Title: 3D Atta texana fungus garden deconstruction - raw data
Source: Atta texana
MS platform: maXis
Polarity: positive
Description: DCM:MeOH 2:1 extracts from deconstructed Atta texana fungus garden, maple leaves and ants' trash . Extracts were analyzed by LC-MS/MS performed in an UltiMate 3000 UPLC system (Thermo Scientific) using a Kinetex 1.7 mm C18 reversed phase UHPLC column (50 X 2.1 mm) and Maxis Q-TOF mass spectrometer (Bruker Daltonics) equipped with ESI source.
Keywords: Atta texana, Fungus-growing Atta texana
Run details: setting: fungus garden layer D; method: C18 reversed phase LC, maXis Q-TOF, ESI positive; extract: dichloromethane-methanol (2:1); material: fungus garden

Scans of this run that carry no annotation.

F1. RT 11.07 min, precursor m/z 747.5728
strong (>30%): 745.554 747.569
medium (5-30%): 635.440 633.434 634.437 521.311 459.312 636.470 523.331 251.129 456.359 522.307
weak (<5%): 180.069 460.306 353.261 388.335 322.353 745.416 309.158 171.113 305.217 292.162 435.219 706.305 351.215 195.001

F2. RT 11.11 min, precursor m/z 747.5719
strong (>30%): 747.571
medium (5-30%): 745.558 635.450 633.425
weak (<5%): 521.306 524.337 636.448 634.446 523.320 744.552 637.451 745.425 211.130 220.173 235.128 701.546 197.120 386.964 631.289 323.218 411.200 744.604 260.085 319.185 495.330 636.352

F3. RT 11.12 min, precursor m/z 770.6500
strong (>30%): 241.071 239.055
medium (5-30%): 223.057 221.043 197.078 242.071 193.050 240.058 151.078 257.071 169.087 229.198 195.063 179.062 528.339 158.964 323.237 222.038
weak (<5%): 195.003 203.150 359.183 213.071 704.601 260.090 259.080

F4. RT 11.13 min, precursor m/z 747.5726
strong (>30%): 747.575 745.558 633.435 635.444
medium (5-30%): 634.439 521.308 636.461 505.312 745.446 523.332
weak (<5%): 195.005 637.455 522.313 146.109 361.162 195.068 229.043 267.107 225.113 664.043 744.539 275.206 524.322 729.564 196.097 107.091 411.199 409.183

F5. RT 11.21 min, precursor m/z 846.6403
strong (>30%): 846.642
medium (5-30%): 734.534 735.516 167.056 569.229 349.212 189.160 843.649 622.374 111.118 421.509 604.465 293.173 786.596 575.426 321.268 402.281
weak (<5%): 467.269

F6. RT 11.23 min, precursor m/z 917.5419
strong (>30%): 639.244 621.238
medium (5-30%): 640.244 917.534 622.228 607.249 173.153 641.265 603.242 391.270 538.724
weak (<5%): 221.149 606.236

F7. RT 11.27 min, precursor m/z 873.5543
strong (>30%): 595.255 535.233 873.553 596.261
medium (5-30%): 594.248 536.232 597.264 593.286 480.322

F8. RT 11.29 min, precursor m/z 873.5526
strong (>30%): 595.253 535.235 873.553 594.245 596.256
medium (5-30%): 536.236 597.250 537.232
weak (<5%): 593.275 481.336

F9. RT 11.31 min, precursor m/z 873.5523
strong (>30%): 595.254 535.236 873.547 596.259
medium (5-30%): 594.245 536.237 481.336 597.257 480.328 537.237
weak (<5%): 610.466 350.206

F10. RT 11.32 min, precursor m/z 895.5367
strong (>30%): 541.217
medium (5-30%): 617.239 542.229 618.228 616.224 893.522 214.100 269.119 173.151 281.061 678.000
weak (<5%): 539.242 895.527 191.183 323.184 311.142 623.522

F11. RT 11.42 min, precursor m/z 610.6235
strong (>30%): 282.279 310.311 299.308
medium (5-30%): 327.338 283.280 311.318 281.296 309.324 300.313 565.561 566.568

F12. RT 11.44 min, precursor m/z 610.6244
strong (>30%): 310.310 282.280 327.340
medium (5-30%): 299.306 281.296 311.311 283.280 309.323 300.311 565.565 328.338 566.565 284.291

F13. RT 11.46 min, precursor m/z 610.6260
strong (>30%): 282.279 310.311 299.306
medium (5-30%): 327.338 281.295 309.325 283.281 311.311 565.563 300.308 328.344

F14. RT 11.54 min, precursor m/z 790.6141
strong (>30%): 722.630 723.630
medium (5-30%): 420.268 724.634 421.279 218.191 123.123 133.102 790.611 199.156 292.060 788.606 725.679
weak (<5%): 163.150 341.284 146.023 530.341 719.600

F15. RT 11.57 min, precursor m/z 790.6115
strong (>30%): 722.629 723.628
medium (5-30%): 724.630 420.268 120.987 328.138 790.611 381.071 340.277
weak (<5%): 185.120 146.028

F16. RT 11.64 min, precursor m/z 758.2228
strong (>30%): 299.061 239.094 359.025 167.055
medium (5-30%): 225.043 355.072 415.035 300.063 429.089 503.102 285.010 281.053 282.053 361.030 301.060 431.089 149.046 416.033 360.029 226.047 313.114 344.981 341.012 356.068 417.027 169.051 240.096 241.090

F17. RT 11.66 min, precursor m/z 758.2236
strong (>30%): 299.063 359.029 239.094 225.042 167.055
medium (5-30%): 355.073 300.063 415.035 344.974 281.052 429.091 301.059 360.035 361.025 285.008 149.044 416.038 504.109 503.109 356.066 226.043 221.082 433.045 357.065 313.112 295.103 150.044
weak (<5%): 418.998

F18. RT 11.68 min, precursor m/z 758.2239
strong (>30%): 299.063 359.028 239.095 167.055 225.043
medium (5-30%): 355.072 415.040 360.031 416.045 300.064 301.058 281.049 361.035 429.087 285.010 344.976 417.039 503.111 240.097 149.041 356.078 430.099 341.020 295.103 168.060 223.071 282.059
weak (<5%): 504.107

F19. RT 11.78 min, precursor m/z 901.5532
strong (>30%): 605.245 623.252 606.244
medium (5-30%): 545.223 573.226 546.224 624.258 563.224 574.220 901.551 607.280 240.971
weak (<5%): 149.042 503.257 852.943

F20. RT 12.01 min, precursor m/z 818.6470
strong (>30%): 818.644
medium (5-30%): 550.413 706.514 392.283 234.149 662.542 157.099 393.279 504.407 438.274 663.546 306.133 353.144 420.285 117.959 121.095 216.140 549.395 595.394 137.133 262.162 235.131 708.532 165.092 353.249 390.271 219.142 551.420

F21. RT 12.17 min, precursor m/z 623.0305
strong (>30%): 540.007 623.031 477.988 558.018
medium (5-30%): 415.972 393.976 413.978 475.992 331.953 351.961 455.987 541.011 269.935 478.983 395.974 457.984 559.024 287.946 329.962 411.977 274.931 289.944
weak (<5%): 542.015 292.926 333.950 352.023 290.926 621.420

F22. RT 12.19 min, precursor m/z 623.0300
strong (>30%): 540.007 623.033 477.991
medium (5-30%): 558.017 475.998 455.989 413.974 415.972 393.972 541.010 351.962 411.978 331.955 290.926 457.981 416.956 311.949 269.938 353.968 309.954 248.984
weak (<5%): 478.971 329.953 289.948

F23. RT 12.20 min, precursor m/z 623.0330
strong (>30%): 540.007 623.030 558.013 477.989
medium (5-30%): 475.994 455.989 415.971 393.972 351.961 413.976 541.006 331.958 457.982 559.024 292.928 125.992 289.940 311.951 353.958 411.981 478.986 291.934 266.931
weak (<5%): 204.972 349.965 329.962 290.929

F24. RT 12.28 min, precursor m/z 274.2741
strong (>30%): 274.272
medium (5-30%): 254.238 256.259 190.119 257.275 230.140 230.245 125.089 201.113 148.089
weak (<5%): 106.084 174.080 118.087 149.092 175.117 231.141 176.083 233.181 231.104 189.093 232.876 272.237

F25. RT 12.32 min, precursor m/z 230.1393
strong (>30%): 230.138 124.087 148.085
medium (5-30%): 149.082 107.062 189.113 172.089
weak (<5%): 125.087 108.065 109.077 145.075 190.129 109.061 187.096 146.073 121.075

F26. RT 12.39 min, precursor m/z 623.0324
strong (>30%): 623.032 540.006 477.988
medium (5-30%): 558.016 475.997 393.970 455.988 541.007 413.977 415.971 331.953 289.944 353.957 351.961 329.956 457.984 333.953 373.970 248.981
weak (<5%): 559.023 349.964 290.926 334.939 371.969 416.968 291.942

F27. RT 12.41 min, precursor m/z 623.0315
strong (>30%): 540.005 623.031 477.990 558.016
medium (5-30%): 393.969 475.993 455.987 415.974 413.977 331.952 351.961 541.005 353.953 478.987 289.942 329.956 269.938 559.017
weak (<5%): 349.964 457.979 395.966 204.973 287.947 411.981

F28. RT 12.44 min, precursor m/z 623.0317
strong (>30%): 540.006 623.032 477.989
medium (5-30%): 558.018 393.972 475.994 455.988 415.974 413.979 331.953 541.005 351.960 289.942 457.987 329.958 559.018 287.947
weak (<5%): 395.969 274.932 353.955 290.929 269.938 311.949

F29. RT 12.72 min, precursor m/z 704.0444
strong (>30%): 644.016
medium (5-30%): 622.026 250.935 602.033 264.904 588.458 685.971 614.244 222.903 551.685 489.215 563.387 583.905 258.918 310.990 345.004 592.129 545.149 520.705 590.129 514.446 354.910 685.153 457.984 584.705 266.913

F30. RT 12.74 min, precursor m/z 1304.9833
strong (>30%): 701.963 703.962 1304.972
medium (5-30%): 622.028 683.950 702.976 704.960 702.950 888.605 685.966 768.824 882.122 1069.557 721.937 166.924 741.997 109.061 448.702
weak (<5%): 711.947

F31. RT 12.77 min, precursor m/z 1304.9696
strong (>30%): 701.955 703.954
medium (5-30%): 702.965 1304.986 683.947 622.025 724.972 685.951 704.947 713.951 711.969 608.874 961.393 684.959 929.388 832.549 1255.911 956.366 705.971 1142.982 743.738 681.931 725.988 481.909 932.788 1115.606 1040.888 341.889

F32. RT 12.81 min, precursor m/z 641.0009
strong (>30%): 602.017 622.021
medium (5-30%): 539.993 519.997 641.006 201.002 266.924 578.740 540.347 457.861 471.735 581.999 312.932 316.924 509.865 466.197 603.033 304.897 473.096 300.953 464.248 577.999 523.134 384.900 403.849 258.918

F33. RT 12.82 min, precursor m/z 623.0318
strong (>30%): 540.004 623.029 477.987 558.014
medium (5-30%): 475.991 393.968 455.985 413.975 415.969 331.954 541.008 351.956 289.943 457.981 269.936 373.962 395.964 478.987
weak (<5%): 353.954 287.945

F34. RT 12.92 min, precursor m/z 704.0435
strong (>30%): 644.012
medium (5-30%): 622.033 602.026 645.016 105.037 543.271 360.873 253.050 373.105 481.168 391.183 539.543 608.318 301.059 356.073 540.007 694.774 516.737

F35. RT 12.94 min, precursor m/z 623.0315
strong (>30%): 540.005 623.032 477.990 558.015
medium (5-30%): 393.969 475.993 455.986 413.976 415.972 541.008 331.954 351.962 457.983 289.943 353.957 395.968
weak (<5%): 290.926 291.937 269.938 373.963 287.948

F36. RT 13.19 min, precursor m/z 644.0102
strong (>30%): 644.013
medium (5-30%): 602.029 437.851 351.960 388.817 434.896 476.122 422.076 212.066
weak (<5%): 253.012

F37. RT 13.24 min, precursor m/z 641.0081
strong (>30%): 602.016
medium (5-30%): 395.973 385.995 321.036 478.953 420.070 244.928 416.815

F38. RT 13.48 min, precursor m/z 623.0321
strong (>30%): 540.007 623.034 477.990 558.017
medium (5-30%): 475.994 393.971 455.988 413.977 415.972 541.007 331.954 351.958 289.943 457.983 287.946 395.967 478.992 291.939
weak (<5%): 333.948 125.992 373.965 353.956 274.931

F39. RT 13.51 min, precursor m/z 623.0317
strong (>30%): 540.007 623.033 477.990 558.018
medium (5-30%): 393.970 475.996 455.987 413.976 415.973 541.008 331.955 289.944 351.959 457.984 395.968 287.948
weak (<5%): 290.927 291.941 353.956 478.989

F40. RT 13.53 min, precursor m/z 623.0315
strong (>30%): 540.006 623.031 477.988 558.016
medium (5-30%): 393.969 475.994 455.988 413.977 331.954 415.973 541.009 351.959 457.983 289.944 290.929 395.967 353.954
weak (<5%): 287.947 478.990 329.958 333.947 373.965 291.937 245.934

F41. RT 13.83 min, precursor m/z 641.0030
strong (>30%): 602.027
medium (5-30%): 444.059 413.268 366.778 497.042 190.047 641.009 377.086 283.123

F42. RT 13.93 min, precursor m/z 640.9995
strong (>30%): 602.022
medium (5-30%): 603.014 349.684 541.031 441.930 454.437 219.006
